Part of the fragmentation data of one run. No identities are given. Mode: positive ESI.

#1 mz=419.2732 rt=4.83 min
[401.304, 100], [345.277, 72], [255.183, 55], [363.202, 48], [275.155, 41], [253.191, 40], [313.246, 36], [361.253, 35], [335.218, 32], [269.146, 32], [271.122, 32], [127.153, 30], [318.199, 28], [402.171, 27], [285.189, 25], [374.185, 23], [227.132, 23], [387.277, 22], [373.378, 20], [195.070, 20], [327.266, 20], [213.210, 19], [149.136, 19], [329.094, 19], [385.404, 18], [389.370, 18], [181.060, 18], [359.202, 17]

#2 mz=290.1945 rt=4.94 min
[128.953, 100], [169.086, 30], [144.927, 19], [227.129, 19], [181.035, 15], [92.912, 14], [146.960, 13]

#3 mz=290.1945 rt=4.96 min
[273.166, 100], [272.276, 69], [227.162, 31], [170.992, 26], [255.225, 19], [185.119, 12], [153.051, 12], [169.202, 12], [233.144, 11], [262.242, 9], [274.171, 9], [216.202, 9], [230.021, 8], [249.113, 7], [202.190, 7], [165.103, 6], [204.947, 6], [177.220, 6], [248.299, 6], [131.030, 6], [246.259, 6], [254.172, 6], [259.294, 5], [141.087, 5], [151.156, 5], [163.176, 5], [111.071, 4], [231.127, 4]

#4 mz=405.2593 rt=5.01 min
[304.191, 100], [360.180, 78], [387.319, 35], [388.268, 24], [342.237, 16], [347.395, 10], [331.229, 9], [359.317, 9], [322.124, 7], [345.173, 7], [306.999, 6], [253.218, 5], [324.238, 5], [320.042, 5], [252.110, 5], [317.214, 5], [287.199, 5], [327.382, 5], [254.127, 4], [292.004, 4], [293.243, 4], [309.105, 4], [363.219, 4], [198.118, 4], [361.246, 4], [379.110, 3], [303.186, 3], [320.995, 3]

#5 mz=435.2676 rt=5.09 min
[417.217, 100], [377.221, 47], [322.905, 36], [418.329, 34], [351.292, 30], [389.197, 20], [372.450, 19], [359.443, 17], [375.996, 14], [285.121, 13], [392.006, 13], [350.100, 12], [426.426, 12], [212.941, 11], [263.087, 11], [346.056, 11], [331.210, 9], [361.169, 8], [345.144, 8], [301.250, 8], [365.355, 8], [375.180, 8], [403.283, 8], [419.254, 7], [399.334, 7], [424.350, 7], [322.247, 7], [249.868, 7]

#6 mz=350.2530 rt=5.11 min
[292.311, 100], [332.270, 65], [260.300, 14], [333.183, 13], [315.301, 13], [262.120, 11], [249.078, 11], [183.222, 9], [293.198, 9], [307.092, 7], [286.947, 7], [314.208, 6], [246.279, 6], [334.334, 6], [250.271, 5], [193.126, 5], [232.091, 5], [303.354, 5], [266.185, 4], [137.088, 4], [290.254, 4], [192.110, 4], [141.117, 4], [264.084, 3], [306.116, 3]

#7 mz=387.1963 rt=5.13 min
[327.248, 100], [255.164, 91], [313.245, 65], [197.053, 45], [369.210, 21], [195.120, 8], [181.052, 8], [271.209, 8], [239.166, 8], [183.063, 7], [309.273, 7], [122.978, 6], [137.045, 6], [139.055, 6], [269.196, 6], [329.308, 5], [211.180, 4], [370.328, 4], [355.227, 4]

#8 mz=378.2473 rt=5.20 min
[360.239, 100], [292.291, 79], [361.180, 71], [99.055, 22], [343.251, 19], [123.010, 16], [320.167, 16], [292.955, 15], [333.297, 15], [318.095, 15], [262.140, 11], [245.089, 9], [137.073, 9], [336.112, 9], [335.246, 8], [363.286, 8], [334.192, 8], [291.228, 8], [369.387, 7], [290.171, 7], [250.134, 7], [346.246, 6], [315.996, 6], [314.287, 6], [321.296, 6], [315.225, 6], [278.203, 6], [319.058, 5]

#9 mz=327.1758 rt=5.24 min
[250.990, 100], [195.033, 51], [253.141, 51], [267.151, 42], [309.215, 39], [239.142, 19], [197.135, 15], [123.047, 14], [211.149, 12], [175.028, 10], [217.163, 10], [180.937, 9], [221.226, 9], [179.083, 8], [177.124, 8], [133.090, 7], [295.224, 7], [137.060, 7], [310.182, 7], [291.329, 7], [155.145, 7], [235.140, 7], [183.005, 6], [252.072, 6], [209.193, 6], [213.228, 6], [255.255, 5], [164.167, 4]

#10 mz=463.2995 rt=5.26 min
[445.253, 100], [446.233, 55], [405.332, 54], [403.193, 48], [172.130, 23], [369.304, 22], [389.217, 20], [418.723, 19], [436.677, 17], [387.286, 17], [454.830, 16], [454.223, 14], [255.193, 12], [351.269, 12], [170.962, 12], [444.147, 11], [314.293, 11], [433.495, 10], [181.055, 10], [364.233, 10], [123.030, 10], [378.126, 9], [401.217, 9], [329.318, 9], [400.428, 8], [420.029, 8], [432.146, 8], [431.108, 7]

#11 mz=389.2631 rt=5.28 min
[371.206, 100], [372.322, 57], [329.209, 30], [345.139, 19], [304.973, 15], [256.233, 13], [273.108, 13], [326.364, 12], [123.086, 11], [269.146, 10], [255.252, 10], [211.124, 10], [313.250, 10], [257.079, 10], [357.230, 9], [344.174, 9], [311.166, 9], [343.180, 9], [353.353, 9], [140.031, 8], [331.181, 8], [183.210, 7], [221.067, 7], [253.213, 7], [250.118, 7], [304.081, 7], [332.210, 7], [315.285, 6]

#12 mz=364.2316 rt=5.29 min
[292.205, 100], [346.246, 99], [92.082, 55], [220.104, 51], [211.896, 50], [337.043, 48], [136.987, 45]

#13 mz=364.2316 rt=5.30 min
[346.215, 100], [347.241, 48], [292.274, 27], [113.050, 23], [304.327, 23], [279.148, 22], [305.257, 20], [303.376, 20], [277.249, 20], [306.143, 20], [320.179, 16], [283.135, 16], [123.025, 14], [134.130, 14], [329.274, 12], [203.215, 12], [178.164, 11], [355.812, 10], [169.055, 10], [320.906, 10], [264.288, 10], [288.237, 10], [314.858, 9], [207.211, 9], [307.109, 8], [290.360, 8], [308.080, 8], [268.316, 7]

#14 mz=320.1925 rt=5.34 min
[303.132, 100], [302.137, 73], [285.144, 28], [245.082, 25], [237.081, 22], [227.029, 15], [96.994, 12], [122.985, 11], [185.106, 10], [246.124, 9], [167.107, 9], [127.041, 9], [284.228, 8], [113.034, 8], [98.988, 7], [195.090, 7], [235.061, 7], [125.049, 6], [139.007, 6], [157.027, 5], [115.105, 4], [274.240, 4], [111.049, 4], [292.254, 3], [267.163, 3], [101.068, 3], [262.112, 3], [155.001, 3]

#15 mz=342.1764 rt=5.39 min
[324.301, 100], [325.286, 98], [279.270, 60], [267.934, 21], [306.348, 19], [307.189, 14], [265.182, 14], [300.197, 13], [157.044, 13], [239.276, 13], [283.225, 11], [209.908, 11], [123.091, 11], [180.056, 10], [156.085, 10], [201.004, 10], [264.166, 10], [221.178, 10], [91.049, 10], [281.270, 9], [209.007, 9], [256.262, 9], [168.085, 9], [200.005, 9], [189.230, 9], [147.194, 8], [192.955, 8], [113.077, 8]

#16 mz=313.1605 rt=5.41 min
[239.055, 100], [197.003, 99], [295.200, 94], [136.947, 59], [123.007, 35], [178.997, 35], [181.042, 32], [253.205, 31], [225.115, 28], [164.988, 20], [235.121, 18], [255.119, 17], [167.103, 16], [296.132, 15], [195.118, 15], [182.990, 15], [267.143, 14], [271.230, 12], [185.100, 11], [199.039, 10], [223.092, 9], [241.062, 9], [205.054, 9], [139.080, 9], [221.112, 9], [155.114, 8], [285.200, 8], [177.026, 7]

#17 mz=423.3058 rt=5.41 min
[378.237, 100], [360.227, 42], [292.202, 35], [291.153, 28], [251.122, 24], [193.084, 24], [123.080, 19], [128.953, 18], [365.191, 17], [142.888, 16], [226.009, 15], [405.227, 15], [292.955, 14], [331.302, 14]

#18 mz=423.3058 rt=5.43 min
[378.245, 100], [365.219, 94], [347.291, 93], [363.246, 59], [405.135, 57], [304.972, 19], [406.132, 18], [387.257, 18], [179.089, 16], [215.124, 16], [265.302, 14], [292.187, 14], [195.186, 12], [295.116, 11], [181.061, 10], [339.245, 10], [322.194, 10], [221.278, 9], [279.197, 9], [379.094, 9], [123.080, 8], [335.196, 8], [351.288, 8], [338.042, 8], [337.154, 7], [407.294, 7], [209.139, 7], [293.198, 7]

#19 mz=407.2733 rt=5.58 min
[305.136, 100], [389.316, 51], [304.205, 40], [390.304, 28], [292.223, 23], [347.174, 23], [349.236, 19], [362.208, 14], [372.400, 7], [323.142, 7], [293.100, 6], [371.316, 6], [334.226, 6], [249.050, 6], [319.181, 6], [251.111, 6], [363.207, 6], [376.410, 5], [350.174, 5], [361.257, 5], [398.312, 5], [344.249, 5], [123.113, 5], [388.409, 4], [320.228, 4], [364.959, 3], [325.699, 3], [281.269, 3]

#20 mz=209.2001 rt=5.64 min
[191.124, 100], [149.064, 53], [123.040, 51], [151.099, 13], [135.008, 11], [163.178, 10], [167.062, 9], [113.095, 8], [127.043, 8], [167.959, 7], [181.224, 6], [109.084, 5], [165.174, 4]

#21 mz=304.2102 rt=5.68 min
[211.133, 100], [220.108, 92], [164.919, 84], [113.060, 54], [290.287, 54], [139.110, 45]

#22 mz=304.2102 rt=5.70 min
[287.168, 100], [286.218, 62], [211.235, 47], [169.150, 20], [269.137, 20], [220.128, 17], [251.149, 12], [245.301, 11], [261.172, 11], [219.082, 11], [227.139, 10], [197.025, 9], [244.133, 8], [268.103, 8], [288.085, 8], [246.276, 7], [204.010, 7], [125.056, 7], [164.980, 7], [232.244, 6], [139.146, 6], [181.136, 6], [271.967, 6], [259.137, 5], [217.061, 5], [113.120, 5], [276.197, 5], [241.936, 5]

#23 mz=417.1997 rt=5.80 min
[399.297, 100], [314.340, 38], [357.272, 30], [255.212, 24], [211.095, 24], [343.218, 23], [359.287, 23], [372.227, 23], [400.384, 22], [237.177, 20], [329.236, 20], [269.263, 20], [375.377, 19], [153.073, 19], [313.200, 18], [126.090, 18], [385.289, 16], [325.223, 14], [371.236, 14], [373.252, 14], [360.844, 13], [355.894, 12], [374.251, 12], [332.228, 11], [297.301, 11], [225.914, 11], [409.285, 10], [382.316, 9]

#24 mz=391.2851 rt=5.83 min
[307.212, 100], [289.201, 38], [373.259, 38], [292.201, 37], [100.112, 28], [149.023, 15], [185.128, 4]

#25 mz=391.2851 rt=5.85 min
[373.307, 100], [292.202, 74], [289.201, 39], [307.198, 18], [148.938, 12], [279.104, 10], [167.016, 4], [374.286, 3]

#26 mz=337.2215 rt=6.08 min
[319.254, 100], [320.216, 60], [277.160, 51], [279.189, 28], [301.222, 19], [292.293, 18], [122.997, 16], [221.095, 15], [231.161, 12], [263.170, 12], [291.214, 9], [309.284, 9], [251.195, 8], [164.987, 7], [252.147, 7], [235.129, 7], [295.280, 6], [211.125, 6], [249.137, 6], [259.122, 6], [167.082, 5], [237.189, 5], [329.699, 5], [247.211, 5], [169.094, 5], [193.039, 5], [265.216, 5], [281.223, 5]

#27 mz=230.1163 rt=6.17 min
[212.158, 100], [213.146, 86], [170.064, 24], [188.116, 19], [177.178, 18], [195.175, 15], [202.125, 13], [187.072, 13], [193.231, 9], [200.976, 9], [198.199, 9], [123.166, 8], [174.154, 7], [160.114, 7], [203.227, 6], [135.086, 6], [186.210, 5], [194.168, 5], [184.072, 4], [104.971, 4], [156.174, 4], [175.201, 4], [128.125, 4], [133.015, 3], [221.086, 3], [147.030, 3], [168.168, 3], [130.967, 3]

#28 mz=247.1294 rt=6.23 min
[229.085, 100], [219.067, 92], [148.987, 38], [201.038, 29], [173.052, 22], [189.012, 20], [205.163, 18], [187.016, 13], [203.094, 12], [134.979, 10], [230.052, 9], [125.064, 8], [150.992, 8], [137.055, 8], [190.918, 8], [123.042, 7], [163.153, 6], [175.127, 6], [177.068, 5], [211.051, 4], [217.143, 4], [123.969, 3], [133.043, 3], [147.060, 3]

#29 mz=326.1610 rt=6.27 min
[308.183, 100], [243.131, 44], [309.109, 44], [251.012, 24], [298.222, 24], [281.159, 18], [219.067, 18], [290.244, 13], [266.107, 12], [250.155, 10], [207.128, 9], [294.232, 9], [267.192, 8], [180.131, 8], [252.208, 8], [311.170, 8], [291.235, 7], [270.009, 7], [231.054, 6], [194.161, 6], [244.942, 6], [174.981, 6], [226.064, 6], [285.080, 6], [318.183, 6], [265.187, 5], [253.108, 5], [284.287, 5]

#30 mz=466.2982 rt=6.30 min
[128.954, 100], [361.223, 77], [113.059, 74], [349.339, 63], [334.941, 57], [108.043, 53], [121.075, 51], [227.854, 50], [275.820, 47], [90.971, 44], [146.057, 44], [242.061, 43], [104.970, 42], [452.762, 41], [98.095, 39]

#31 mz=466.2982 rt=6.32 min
[448.304, 100], [449.315, 76], [408.274, 30], [409.252, 16], [419.458, 14], [390.308, 11], [405.980, 9], [381.211, 8], [382.104, 7], [411.267, 6], [223.221, 6], [363.258, 6], [379.372, 6], [431.387, 6], [421.388, 5], [430.478, 4], [393.282, 4], [270.205, 4], [250.065, 4], [362.318, 4], [406.741, 4], [392.378, 4], [351.271, 4], [195.211, 4], [389.052, 4], [293.249, 4], [413.437, 4], [403.294, 4]

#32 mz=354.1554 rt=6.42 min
[102.984, 100], [336.218, 38], [337.271, 37], [175.124, 37], [318.285, 14], [270.085, 8], [280.229, 5], [295.299, 5], [271.150, 5], [326.237, 4], [296.245, 4], [279.225, 4], [293.197, 4], [322.279, 3], [294.235, 3]

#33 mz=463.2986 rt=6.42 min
[128.953, 100], [364.262, 42], [346.249, 32], [373.289, 30], [310.385, 29], [92.005, 27], [163.038, 25]

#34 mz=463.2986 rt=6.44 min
[446.169, 100], [445.319, 94], [364.316, 86], [405.341, 70], [403.092, 59], [369.110, 41], [239.050, 18], [387.286, 17], [157.133, 16], [404.075, 15], [418.694, 14], [309.167, 13], [351.400, 13], [419.337, 12], [296.226, 11], [427.312, 11], [401.297, 11], [432.264, 11], [197.042, 10], [362.227, 10], [386.653, 10], [257.130, 10], [245.017, 8], [180.932, 8], [400.418, 8], [428.363, 7], [372.395, 7], [123.113, 7]

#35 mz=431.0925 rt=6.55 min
[274.098, 100], [431.093, 89], [181.064, 18], [273.090, 17], [383.217, 17], [98.984, 11], [384.222, 10], [257.096, 7], [208.953, 3]

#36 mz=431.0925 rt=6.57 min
[320.981, 100], [384.303, 80], [383.269, 68], [318.862, 44], [413.182, 39], [343.137, 39], [371.127, 37], [311.251, 32], [412.257, 21], [399.326, 17], [385.282, 16], [274.147, 16], [357.341, 14], [208.867, 13], [281.128, 12], [239.138, 12], [283.233, 11], [275.133, 11], [299.204, 10], [330.198, 10], [255.137, 10], [373.214, 10], [225.095, 10], [395.154, 10], [414.154, 9], [398.302, 8], [253.101, 8], [400.327, 7]

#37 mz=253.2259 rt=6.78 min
[235.185, 100], [149.010, 26], [225.175, 24], [195.049, 22], [123.016, 18], [211.081, 17], [219.197, 16], [217.213, 14], [207.159, 14], [197.215, 13], [193.065, 12], [191.166, 9], [175.177, 9], [164.038, 9], [165.061, 9], [177.177, 9], [113.102, 8], [167.096, 7], [196.191, 7], [166.091, 6], [139.045, 6], [163.066, 6], [95.036, 5], [151.006, 5], [236.178, 5], [135.097, 5], [179.183, 4], [206.139, 4]

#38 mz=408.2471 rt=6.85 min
[292.131, 100], [332.198, 29], [391.262, 19], [360.210, 12], [361.231, 6], [390.286, 5], [373.257, 3], [306.135, 3]

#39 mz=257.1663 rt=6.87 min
[257.168, 100], [175.089, 5], [215.081, 4], [93.011, 1], [197.114, 1]

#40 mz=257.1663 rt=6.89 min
[239.208, 100], [197.163, 66], [183.106, 33], [139.102, 21], [137.143, 19], [175.192, 18], [225.141, 18], [215.182, 16], [229.184, 15], [240.227, 14], [221.185, 13], [213.129, 11], [182.126, 10], [215.895, 10], [173.133, 9], [169.212, 8], [113.147, 8], [187.096, 8], [151.082, 7], [161.197, 7], [140.017, 7], [201.134, 6], [109.139, 6], [155.169, 6], [96.089, 5], [181.163, 5], [101.130, 5], [122.970, 4]

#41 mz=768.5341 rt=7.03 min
[465.235, 100], [485.201, 69], [670.464, 65], [170.898, 29], [348.982, 28], [661.964, 28], [179.085, 27], [716.549, 27], [126.118, 26], [690.847, 24], [430.409, 24], [164.135, 23], [396.779, 23], [550.110, 22]

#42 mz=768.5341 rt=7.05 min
[670.615, 100], [465.383, 80], [393.418, 79], [750.555, 47], [751.381, 40], [485.327, 28], [627.531, 24], [725.202, 20], [752.054, 19], [729.715, 18], [733.854, 16], [732.014, 15], [505.472, 15], [683.618, 12], [463.355, 12], [399.072, 11], [361.260, 11], [759.845, 10], [709.717, 10], [467.452, 10], [738.862, 10], [392.240, 10], [687.635, 9], [746.886, 9], [481.490, 9], [503.215, 9], [495.454, 9], [519.282, 8]

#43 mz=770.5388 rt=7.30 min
[395.261, 100], [394.263, 59], [685.538, 43], [465.316, 43], [752.259, 36], [727.141, 32], [753.455, 30], [734.230, 26], [710.089, 19], [563.581, 17], [676.405, 15], [576.083, 14], [683.264, 13], [393.393, 13], [708.341, 12], [525.816, 12], [672.723, 10], [698.469, 10], [589.152, 10], [728.931, 9], [567.175, 9], [691.289, 9], [406.318, 9], [402.263, 8], [410.262, 8], [700.518, 8], [404.291, 8], [656.259, 8]

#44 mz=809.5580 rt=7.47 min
[434.233, 100], [778.691, 64], [603.717, 52], [723.582, 51], [433.279, 40], [208.019, 39], [712.723, 37], [791.347, 29], [748.070, 26], [722.527, 26], [624.697, 25], [525.290, 24], [650.383, 24], [635.433, 24], [606.138, 21], [792.169, 20], [651.294, 20], [711.631, 18], [679.457, 18], [461.053, 18], [762.147, 18], [773.314, 17], [766.889, 17], [683.440, 15], [659.548, 15], [343.118, 15], [766.154, 15], [749.569, 13]

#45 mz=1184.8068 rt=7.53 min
[1097.544, 100], [901.408, 44], [1108.206, 37], [1125.073, 35], [1150.505, 33], [1123.703, 30], [1122.689, 26], [1127.319, 25], [1153.346, 23], [851.281, 23], [1140.368, 22], [834.632, 20], [761.372, 20], [507.313, 15], [1149.520, 15], [870.709, 13], [1066.885, 12], [858.706, 11], [1141.637, 11], [819.055, 10], [1099.572, 9], [826.264, 8], [979.659, 7], [930.221, 6], [890.655, 6], [1100.544, 5]

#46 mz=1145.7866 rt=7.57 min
[1096.613, 100], [1060.843, 79], [1072.221, 67], [803.424, 61], [1058.498, 55], [1011.257, 48], [731.073, 48], [1113.767, 40], [1040.594, 36], [1064.787, 35], [735.401, 34], [1084.388, 33], [1019.049, 32], [785.530, 25], [820.278, 24], [1082.239, 24], [989.346, 22], [772.535, 22], [1131.782, 21], [1085.264, 20], [753.373, 18], [1047.727, 18], [698.322, 14], [552.021, 13], [925.615, 12], [1036.579, 10], [1062.037, 10], [1128.432, 9]

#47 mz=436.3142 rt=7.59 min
[377.282, 100], [378.343, 46], [376.432, 37], [419.295, 22], [418.365, 20], [351.127, 12], [379.107, 7], [373.330, 5], [318.242, 4], [354.141, 4], [352.285, 4], [394.946, 3], [417.420, 3], [400.741, 3], [409.942, 3], [324.082, 3]

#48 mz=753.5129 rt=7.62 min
[377.261, 100], [376.258, 59], [378.264, 56], [679.904, 3]

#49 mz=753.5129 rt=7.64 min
[377.245, 100], [376.246, 56], [378.249, 55]

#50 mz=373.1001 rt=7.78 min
[355.271, 100], [313.302, 56], [299.280, 33], [356.210, 27], [354.343, 24], [288.244, 23], [257.251, 23], [337.385, 22], [255.278, 21], [289.105, 19], [327.272, 19], [315.134, 19], [261.327, 16], [225.273, 16], [341.371, 14], [357.117, 14], [290.249, 13], [219.192, 12], [310.284, 12], [300.194, 12], [221.146, 11], [123.023, 10], [285.217, 10], [253.289, 10], [338.337, 10], [239.142, 9], [283.239, 9], [214.163, 8]

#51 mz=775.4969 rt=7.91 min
[399.243, 100], [398.240, 57], [400.245, 56]

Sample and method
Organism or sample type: Homo sapiens
Instrument: LTQ Orbitrap Velos
Study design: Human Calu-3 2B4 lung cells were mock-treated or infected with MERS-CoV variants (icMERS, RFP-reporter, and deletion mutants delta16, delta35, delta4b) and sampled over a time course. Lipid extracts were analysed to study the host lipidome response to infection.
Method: lipidomics, positive mode
Treatment: MERS-CoV delta16 mutant infection
Material: Calu-3 2B4 cells
Time: 0 hours
Dataset: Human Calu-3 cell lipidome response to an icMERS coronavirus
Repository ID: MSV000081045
